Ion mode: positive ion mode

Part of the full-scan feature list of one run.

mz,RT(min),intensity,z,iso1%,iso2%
528.542,17.39,3.4e1,-,-,-
669.629,17.39,2.8e1,-,-,-
974.805,17.39,2.7e1,-,-,-
464.418,17.39,2.5e1,-,-,-
740.694,17.39,2.1e1,-,-,-
687.458,17.39,2.0e1,-,-,-
357.268,17.39,1.8e1,-,-,-
385.296,17.39,1.6e1,-,-,-
136.022,17.39,1.5e1,-,-,-
410.378,17.39,1.3e1,-,-,-
603.556,17.40,5.9e1,-,-,-
556.578,17.40,5.3e1,-,-,-
469.923,17.40,5.1e1,-,-,-
583.594,17.41,4.9e1,-,-,-
645.617,17.41,4.8e1,-,-,-
542.545,17.41,4.2e1,-,-,-
655.589,17.41,3.5e1,-,-,-
741.874,17.41,3.3e1,-,-,-
102.130,17.41,1.2e1,-,-,-
838.833,17.42,5.2e1,-,-,-
406.330,17.42,5.0e1,-,-,-
487.366,17.42,4.5e1,-,-,-
555.567,17.42,4.3e1,-,-,-
673.891,17.42,3.8e1,-,-,-
640.667,17.42,3.2e1,-,-,-
712.668,17.42,3.1e1,-,-,-
313.238,17.42,2.4e1,-,-,-
102.085,17.42,1.6e1,-,-,-
490.439,17.43,2.6e1,1,50,-
493.449,17.43,1.9e1,-,-,-
341.267,17.43,1.9e1,-,-,-
586.540,17.44,6.1e1,-,-,-
563.522,17.44,5.4e1,-,-,-
679.694,17.44,4.2e1,-,-,-
705.698,17.44,3.4e1,-,-,-
654.570,17.44,3.1e1,-,-,-
870.761,17.44,2.7e1,-,-,-
236.978,17.44,1.6e1,-,-,-
591.561,17.45,6.4e1,-,-,-
520.494,17.45,5.4e1,-,-,-
